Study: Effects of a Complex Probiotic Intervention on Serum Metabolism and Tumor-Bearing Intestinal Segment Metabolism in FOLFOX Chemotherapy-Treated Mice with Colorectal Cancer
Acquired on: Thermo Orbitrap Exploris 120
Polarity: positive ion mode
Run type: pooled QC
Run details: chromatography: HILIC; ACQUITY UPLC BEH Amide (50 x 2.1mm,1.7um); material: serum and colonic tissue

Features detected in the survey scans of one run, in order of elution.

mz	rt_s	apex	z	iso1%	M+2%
262.103	243	1.6e6	1	10	-
128.070	243	9.4e5	-	-	-
336.088	243	7.5e5	-	-	-
229.118	243	7.4e5	-	-	-
275.135	243	4.2e5	-	-	-
256.094	243	3.8e5	-	-	-
242.079	243	3.6e5	-	-	-
433.205	243	3.5e5	-	-	-
219.097	243	3.4e5	-	-	-
164.920	243	3.2e5	-	-	-
341.182	243	3.0e5	-	-	-
261.144	243	2.7e5	-	-	-
346.172	243	2.6e5	-	-	-
330.073	243	2.5e5	-	-	-
148.060	244	3.6e6	1	6	-
130.050	244	2.8e6	1	5	-
363.187	244	2.4e6	-	-	-
116.070	244	2.1e6	1	5	-
174.087	244	1.6e6	1	7	-
289.162	244	1.6e6	1	9	-
154.074	244	1.4e6	-	-	-
177.123	244	1.3e6	-	-	-
404.168	244	1.3e6	-	-	-
133.061	244	1.1e6	-	-	-
120.065	244	1.1e6	-	-	-
430.193	244	8.1e5	-	-	-
261.119	244	7.5e5	-	-	-
397.208	244	7.2e5	-	-	-
278.160	244	6.9e5	2	32	-
418.205	244	6.7e5	-	-	-
272.088	244	6.4e5	-	-	-
300.203	244	6.1e5	-	-	-
414.246	244	5.8e5	-	-	-
488.235	244	5.2e5	-	-	-
332.157	244	3.9e5	-	-	-
362.084	244	3.9e5	-	-	-
280.139	244	3.4e5	-	-	-
70.065	244	2.8e5	-	-	-
168.077	244	2.7e5	-	-	-
397.165	244	2.7e5	-	-	-
274.103	244	2.4e5	-	-	-
129.066	244	2.4e5	-	-	-
157.083	244	2.4e5	-	-	-
292.114	245	2.0e6	1	10	-
373.030	245	1.4e6	-	-	-
203.103	245	1.2e6	1	8	-
379.038	245	1.1e6	-	-	-
276.191	245	9.5e5	1	11	-
411.745	245	8.8e5	2	47	-
221.113	245	7.4e5	-	-	-
477.005	245	7.4e5	-	-	-
426.048	245	7.2e5	1	17	-
91.050	245	6.7e5	-	-	-
176.103	245	6.3e5	-	-	-
84.044	245	5.8e5	-	-	-
395.012	245	5.6e5	-	-	-
492.980	245	3.6e5	-	-	-
351.159	245	3.5e5	-	-	-
166.086	245	3.3e5	-	-	-
241.031	245	3.3e5	-	-	-
159.076	245	2.9e5	-	-	-
102.055	245	2.8e5	-	-	-
388.231	245	2.8e5	-	-	-
260.172	245	2.3e6	1	10	5
359.156	245	4.9e5	-	-	-
390.198	245	4.3e5	-	-	-
370.052	245	4.3e5	-	-	-
329.157	245	3.2e5	-	-	-
432.222	245	2.6e5	-	-	-
418.242	245	2.5e5	-	-	-
247.129	246	2.5e6	-	-	-
285.119	246	4.8e5	-	-	-
359.204	246	4.2e5	-	-	-
333.141	246	2.9e5	-	-	-
336.140	246	2.9e5	-	-	-
214.969	246	2.5e5	-	-	-
416.251	246	2.4e5	-	-	-
324.059	247	3.4e6	1	10	-
246.156	247	3.3e6	1	10	-
405.198	247	2.1e6	-	-	-
346.041	247	1.3e6	1	10	-
170.092	247	1.1e6	-	-	-
250.645	247	9.5e5	2	20	-
319.114	247	8.3e5	-	-	-
112.050	247	7.3e5	-	-	-
341.096	247	6.8e5	-	-	-
492.242	247	4.7e5	-	-	-
361.183	247	3.4e5	-	-	-
362.015	247	3.4e5	-	-	-
216.985	247	3.2e5	-	-	-
633.332	247	2.6e5	-	-	-
317.193	247	1.9e6	1	12	-
416.225	247	7.6e5	1	16	-
246.108	247	6.2e5	-	-	-
333.188	247	4.0e5	-	-	-
343.197	247	3.1e5	-	-	-
180.088	248	2.2e6	-	-	-
568.139	248	1.7e6	1	24	11
275.160	248	1.7e6	1	24	-
248.160	248	1.1e6	1	10	-
289.187	248	5.6e5	-	-	-
626.308	248	4.3e5	-	-	-
550.128	248	3.9e5	-	-	-
233.113	248	3.8e5	-	-	-
590.121	248	3.1e5	-	-	-
212.043	249	2.9e6	-	-	-
262.151	249	2.4e6	1	8	-
568.185	249	2.3e6	1	23	-
563.230	249	1.0e6	1	23	-
546.203	249	8.6e5	1	24	-
475.263	249	7.6e5	-	-	-
584.159	249	7.3e5	-	-	-
375.199	249	6.3e5	-	-	-
345.213	249	5.1e5	-	-	-
280.092	249	3.8e5	-	-	-
238.135	249	3.6e5	-	-	-
150.058	249	3.3e5	-	-	-
216.014	249	2.5e5	-	-	-
347.167	249	2.5e5	-	-	-
290.146	249	2.8e6	1	10	4
315.080	249	2.4e6	1	12	-
489.115	249	2.1e6	-	-	-
234.145	249	1.9e6	1	9	-
313.064	249	1.4e6	-	-	-
291.082	249	8.7e5	-	-	-
112.087	249	7.7e5	-	-	-
244.022	249	6.2e5	-	-	-
274.990	249	3.4e5	-	-	-
266.004	249	2.9e5	-	-	-
122.081	250	9.3e5	-	-	-
110.071	250	8.9e5	-	-	-
364.065	250	6.5e5	-	-	-
140.002	250	5.1e5	-	-	-
404.226	250	4.4e5	-	-	-
126.102	250	3.4e5	-	-	-
270.169	250	3.2e5	2	34	-
143.081	250	3.0e5	-	-	-
213.098	250	2.6e5	-	-	-
400.230	250	2.5e5	-	-	-
261.156	251	3.1e6	1	10	-
339.097	251	2.8e6	1	12	-
188.176	251	2.2e6	-	-	-
361.079	251	2.0e6	-	-	-
420.163	251	1.5e6	1	18	-
374.215	251	1.2e6	1	16	-
174.135	251	1.2e6	-	-	-
377.053	251	7.3e5	-	-	-
104.070	251	5.2e5	-	-	-
181.028	251	4.1e5	-	-	-
182.058	251	3.7e5	-	-	-
342.166	251	3.4e5	-	-	-
405.210	251	2.9e5	-	-	-
120.081	251	2.3e5	-	-	-
345.071	251	1.7e6	1	10	-
447.068	251	6.8e5	-	-	-
245.150	251	5.8e5	-	-	-
343.234	251	5.6e5	-	-	-
204.087	251	5.3e5	-	-	-
363.082	251	5.3e5	-	-	-
544.284	251	3.2e5	-	-	-
356.076	252	1.4e6	-	-	-
165.051	252	9.4e5	-	-	-
476.247	252	5.8e5	-	-	-
654.096	252	5.1e5	-	-	-
357.225	252	4.3e5	-	-	-
378.058	252	4.1e5	-	-	-
428.177	252	3.5e5	-	-	-
323.169	252	2.9e5	-	-	-
386.240	252	2.7e5	-	-	-
450.158	252	2.5e5	-	-	-
349.054	253	3.1e6	1	10	-
371.036	253	1.2e6	1	11	-
137.046	253	5.8e5	-	-	-
208.118	253	5.5e5	-	-	-
387.010	253	3.6e5	-	-	-
275.171	253	2.8e6	1	10	-
343.209	253	1.9e6	1	16	-
308.102	253	1.8e6	-	-	-
259.093	253	1.3e6	-	-	-
407.229	253	7.1e5	1	21	-
262.140	253	4.9e5	-	-	-
331.198	253	2.9e5	-	-	-
627.176	253	2.7e5	-	-	-
258.144	253	2.7e5	-	-	-
393.018	253	2.4e5	-	-	-
284.053	254	1.4e6	1	9	-
375.199	254	1.1e6	-	-	-
324.046	254	7.6e5	-	-	-
531.293	254	4.7e5	2	53	-
302.064	255	6.2e5	-	-	-
361.183	255	4.8e5	-	-	-
390.210	255	4.5e5	-	-	-
362.203	255	3.8e5	-	-	-
315.172	255	2.4e5	-	-	-
305.182	255	2.3e5	-	-	-
289.162	256	2.7e6	1	9	4
72.081	256	1.2e6	-	-	-
263.087	256	1.1e6	-	-	-
89.107	256	9.0e5	-	-	-
374.156	256	8.2e5	-	-	-
245.077	256	7.1e5	-	-	-
397.256	256	6.9e5	1	20	-
147.113	256	6.2e5	-	-	-
346.208	256	5.9e5	-	-	-
653.112	256	5.1e5	-	-	-
140.093	256	4.0e5	-	-	-
146.165	256	3.5e5	-	-	-
432.222	256	3.2e5	-	-	-
503.258	256	3.1e5	-	-	-
233.150	256	2.9e5	-	-	-
84.081	256	2.7e5	-	-	-
272.172	256	3.3e6	1	12	-
299.085	256	8.7e5	-	-	-
484.117	256	8.7e5	-	-	-
376.194	256	3.4e5	-	-	-
315.059	256	3.3e5	-	-	-
191.139	256	2.9e5	-	-	-
428.037	257	2.1e6	1	10	-
290.146	257	2.0e6	-	-	-
314.121	257	5.5e5	-	-	-
249.072	257	3.7e5	-	-	-
690.354	257	3.3e5	1	31	-
246.181	257	2.9e5	-	-	-
345.680	257	2.7e5	-	-	-
276.155	258	2.4e6	1	11	-
450.019	258	4.3e5	-	-	-
255.134	258	4.0e5	-	-	-
340.081	258	3.9e5	-	-	-
234.087	258	3.0e5	-	-	-
347.193	258	3.0e5	-	-	-
324.059	258	1.2e6	1	11	-
200.953	259	5.1e5	-	-	-
219.134	259	4.0e5	-	-	-
223.075	259	3.9e5	-	-	-
346.041	259	3.6e5	-	-	-
480.280	259	2.5e5	-	-	-
216.927	259	2.5e5	-	-	-
204.134	260	2.6e6	1	9	-
574.809	260	1.1e6	2	64	-
219.005	260	5.2e5	-	-	-
313.029	260	4.2e5	-	-	-
346.055	260	3.0e5	-	-	-
248.078	260	2.9e5	-	-	-
225.123	260	1.1e6	1	12	-
539.290	260	5.5e5	2	51	-
530.773	260	3.5e5	2	40	-
332.193	260	3.2e5	-	-	-
273.037	260	3.0e5	-	-	-
874.773	260	2.5e5	-	-	-
382.214	260	2.5e5	2	36	-
364.065	261	1.4e6	1	11	-
388.219	261	3.3e5	-	-	-
329.193	262	2.7e6	1	12	-
223.082	262	1.2e6	1	9	-
386.047	262	3.8e5	-	-	-
313.112	262	3.0e5	-	-	-
262.176	263	1.4e6	1	8	-
261.156	263	1.0e6	-	-	-
433.204	263	4.8e5	-	-	-
315.203	263	4.5e5	-	-	-
612.128	263	2.7e5	-	-	-
756.870	263	2.5e5	2	82	-
727.027	263	2.3e5	3	111	-
449.077	264	7.7e5	1	15	-
690.597	264	4.2e5	-	-	-
457.252	264	3.2e5	1	22	-
690.347	264	3.1e5	2	108	-
488.258	264	2.9e5	-	-	-
467.253	264	2.8e5	2	51	-
465.051	264	2.3e5	-	-	-
399.145	265	1.2e6	1	21	-
147.076	265	3.3e6	-	-	-
271.152	265	2.8e6	2	25	-
283.019	265	2.6e6	1	7	-
170.058	265	9.6e5	-	-	-
243.026	265	8.4e5	-	-	-
298.993	265	5.6e5	-	-	-
149.128	265	5.5e5	-	-	-
205.118	265	5.4e5	-	-	-
305.001	265	5.0e5	-	-	-
320.975	265	3.8e5	-	-	-
541.298	265	3.7e5	1	33	-
543.049	265	3.3e5	-	-	-
261.037	266	1.1e6	-	-	-
278.063	266	7.2e5	-	-	-
225.016	266	6.8e5	-	-	-
521.067	266	4.9e5	-	-	-
718.713	266	4.6e5	-	-	-
489.231	266	4.4e5	2	54	-
419.225	266	4.3e5	-	-	-
402.979	266	3.0e5	-	-	-
127.039	266	2.9e5	-	-	-
207.005	266	2.7e5	-	-	-
664.172	267	2.7e5	1	25	-
235.071	267	1.2e6	1	13	-
266.160	267	9.9e5	1	13	-
518.268	267	2.3e5	-	-	-
293.098	268	1.4e6	-	-	-
584.133	268	1.2e6	-	-	-
424.038	268	3.4e5	-	-	-
244.165	269	1.1e6	1	10	-
402.056	269	8.9e5	1	9	-
314.668	269	3.9e5	2	26	-
426.246	269	2.5e5	-	-	-
233.149	269	3.0e6	1	11	-
235.092	269	9.8e5	-	-	-
517.742	269	3.3e5	2	48	-
433.216	269	3.1e5	-	-	-
338.076	270	2.2e6	1	8	-
389.132	270	5.8e5	1	15	-
387.089	270	3.1e5	-	-	-
299.970	270	2.6e5	-	-	-
424.064	271	1.1e6	-	-	-
302.164	271	1.0e6	2	26	-
446.046	271	3.5e5	-	-	-
375.098	271	3.4e5	-	-	-
543.075	271	2.8e5	-	-	-
565.084	271	2.4e5	-	-	-
164.008	271	1.5e6	-	-	-
305.027	271	1.3e6	1	4	-
220.003	271	5.7e5	-	-	-
304.161	271	4.0e5	-	-	-
179.982	271	3.8e5	-	-	-
283.967	271	2.6e5	-	-	-
488.257	271	2.5e5	-	-	-
605.310	272	1.5e6	2	64	-
350.067	273	2.0e6	1	11	-
556.138	273	6.1e5	1	24	-
368.077	273	2.9e5	-	-	-
840.913	273	2.8e5	2	80	-
580.991	273	2.7e5	3	71	-
392.114	273	2.6e5	-	-	-
464.081	273	9.2e5	-	-	-
307.083	273	5.1e5	-	-	-
669.078	273	3.8e5	-	-	-
478.920	273	2.8e5	-	-	-
1019.120	273	2.8e5	-	-	-
635.141	274	9.9e5	1	27	-
754.179	274	6.7e5	-	-	-
651.115	274	3.0e5	-	-	-
174.112	274	2.5e5	-	-	-
763.906	275	7.2e5	2	84	-
681.048	275	5.8e5	3	73	-
694.715	275	5.4e5	-	-	-
601.334	275	4.2e5	-	-	-
509.607	275	3.4e5	3	92	-
463.588	275	1.1e6	3	57	-
671.044	275	8.3e5	3	80	-
695.382	275	4.5e5	-	-	-
457.258	275	4.2e5	2	46	-
415.135	275	3.9e5	-	-	-
633.692	276	3.6e5	-	-	-
796.224	276	2.6e5	-	-	-
388.160	276	2.4e5	-	-	-
754.660	277	9.6e5	-	-	-
325.092	277	8.0e5	-	-	-
754.410	277	4.8e5	-	-	-
1046.029	277	3.3e5	2	109	-
394.087	278	1.2e6	-	-	-
524.958	278	1.0e6	3	93	-
273.174	278	2.6e5	-	-	-
185.071	278	3.4e6	-	-	-
286.087	278	2.1e6	-	-	-
125.000	278	1.1e6	-	-	-
618.354	278	1.1e6	3	111	-
347.074	278	7.6e5	-	-	-
98.985	278	6.1e5	-	-	-
366.053	278	5.8e5	-	-	-
455.155	278	3.7e5	-	-	-
499.973	278	3.5e5	-	-	-
992.674	278	3.4e5	-	-	-
243.151	278	3.3e5	-	-	-
585.070	278	2.5e5	-	-	-
539.791	278	2.5e5	-	-	-
405.095	278	2.4e5	-	-	-
243.074	278	2.4e5	-	-	-
222.029	279	1.9e6	-	-	-
342.017	279	1.4e6	-	-	-
487.099	279	7.6e5	-	-	-
86.096	279	7.2e5	-	-	-
304.032	279	6.0e5	-	-	-
389.120	279	4.7e5	-	-	-
304.098	279	3.5e5	-	-	-
204.147	279	4.3e5	-	-	-
341.988	279	3.8e5	-	-	-
198.088	279	2.5e5	-	-	-
263.053	280	1.6e6	-	-	-
582.805	280	1.0e6	-	-	-
656.079	280	4.7e5	-	-	-
557.322	280	2.8e5	-	-	-
655.792	280	2.7e5	-	-	-
340.028	281	1.2e6	1	11	-
345.078	281	8.8e5	-	-	-
486.254	281	4.0e5	-	-	-
655.936	281	3.9e5	-	-	-
352.064	281	3.3e5	-	-	-
443.965	281	3.1e5	-	-	-
764.923	281	2.4e5	-	-	-
184.099	281	3.5e5	-	-	-
474.754	281	2.9e5	-	-	-
